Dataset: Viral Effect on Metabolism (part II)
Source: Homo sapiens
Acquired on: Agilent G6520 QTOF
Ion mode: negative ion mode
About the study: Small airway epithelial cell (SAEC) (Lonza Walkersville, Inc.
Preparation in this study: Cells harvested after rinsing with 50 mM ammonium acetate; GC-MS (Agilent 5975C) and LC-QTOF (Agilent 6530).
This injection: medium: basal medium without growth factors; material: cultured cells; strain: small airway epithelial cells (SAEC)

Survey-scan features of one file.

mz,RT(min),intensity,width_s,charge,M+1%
265.148,0.16,7.1e4,7,1,14
293.179,0.16,2.4e4,7,1,18
235.044,0.16,8.2e3,6,-,-
221.028,0.18,1.4e4,5,1,13
249.027,0.60,8.9e3,36,-,-
235.045,0.68,2.7e3,20,-,-
230.991,0.90,3.4e3,84,-,-
249.028,1.40,8.6e3,49,-,-
180.993,1.46,2.9e3,28,-,-
221.030,1.56,2.8e3,33,-,-
336.327,1.65,2.1e4,6,1,25
242.177,1.65,6.9e3,8,1,18
396.347,1.65,4.3e3,7,1,34
230.993,1.65,3.0e3,19,-,-
426.358,1.66,6.9e3,7,1,28
366.335,1.66,3.2e3,7,-,-
755.457,1.73,1.0e4,6,1,39
781.471,1.73,5.0e3,5,1,46
564.343,1.73,4.7e3,8,-,-
502.250,1.73,4.1e3,9,-,-
633.394,1.73,3.6e3,6,-,-
757.431,1.73,2.9e3,9,1,52
428.264,1.73,2.6e3,6,-,-
607.384,1.75,2.0e4,9,1,40
432.265,1.75,9.5e3,10,-,-
448.264,1.75,8.2e3,8,-,-
414.254,1.75,7.9e3,8,-,-
609.361,1.75,5.9e3,7,-,-
625.393,1.75,4.9e3,11,-,-
463.287,1.75,4.7e3,11,1,40
391.242,1.75,4.4e3,6,-,-
474.277,1.75,3.9e3,6,-,-
773.468,1.75,3.8e3,8,1,46
377.189,1.75,3.7e3,10,-,-
661.373,1.75,3.5e3,10,-,-
404.234,1.75,3.3e3,11,-,-
539.312,1.75,3.2e3,10,-,-
623.373,1.75,3.1e3,6,-,-
490.300,1.75,3.1e3,17,-,-
565.328,1.75,3.1e3,21,-,-
361.190,1.75,3.1e3,10,-,-
783.445,1.75,3.0e3,6,1,63
650.416,1.75,2.8e3,8,-,-
610.356,1.75,2.8e3,6,-,-
430.250,1.75,2.6e3,20,-,-
563.351,1.75,2.5e3,20,-,-
444.258,1.75,2.5e3,5,-,-
621.356,1.75,2.5e3,17,-,-
489.300,1.76,5.9e3,9,-,-
334.146,1.76,5.1e3,9,-,-
291.104,1.76,5.0e3,11,1,25
446.272,1.76,4.4e3,5,-,-
462.278,1.76,4.1e3,10,-,-
592.334,1.76,3.8e3,19,1,57
486.258,1.76,2.8e3,14,-,-
538.327,1.76,2.5e3,13,-,-
475.303,1.78,6.7e3,13,-,-
473.286,1.78,5.7e3,23,-,-
318.149,1.78,3.4e3,10,-,-
529.290,1.78,3.3e3,13,-,-
263.107,1.78,3.2e3,10,-,-
262.075,1.78,3.0e3,45,-,-
617.356,1.78,3.0e3,14,-,-
461.290,1.80,8.0e3,20,-,-
476.327,1.80,4.2e3,6,-,-
165.022,1.80,3.9e3,13,-,-
388.136,1.80,2.6e3,11,-,-
457.291,1.80,2.6e3,16,-,-
635.361,1.81,5.0e3,19,-,-
515.292,1.81,3.9e3,14,-,-
304.171,1.81,3.9e3,21,-,-
192.071,1.81,3.3e3,19,-,-
474.268,1.81,3.2e3,11,-,-
497.279,1.81,2.8e3,14,-,-
531.299,1.81,2.7e3,15,-,-
261.129,1.81,2.6e3,20,-,-
416.269,1.83,1.9e4,16,1,30
447.276,1.83,7.3e3,19,-,-
599.378,1.83,5.5e3,19,-,-
470.255,1.83,5.1e3,13,-,-
471.269,1.83,3.5e3,21,-,-
494.293,1.83,3.4e3,17,-,-
511.310,1.83,3.0e3,9,-,-
501.281,1.83,2.7e3,17,-,-
275.221,1.85,1.2e4,12,1,15
664.341,1.85,2.5e3,13,-,-
513.291,1.86,4.2e3,10,-,-
663.340,1.90,4.9e3,10,-,-
460.307,1.90,4.2e3,15,-,-
517.289,1.90,4.2e3,19,-,-
503.284,1.90,4.1e3,19,-,-
583.349,1.90,4.0e3,19,-,-
514.301,1.90,3.7e3,16,-,-
665.334,1.90,2.8e3,11,-,-
407.280,1.91,1.8e4,18,1,35
459.311,1.91,1.2e4,18,-,-
449.291,1.91,8.3e3,19,-,-
463.299,1.91,6.7e3,10,-,-
609.350,1.91,5.7e3,12,1,49
365.227,1.91,4.5e3,15,1,34
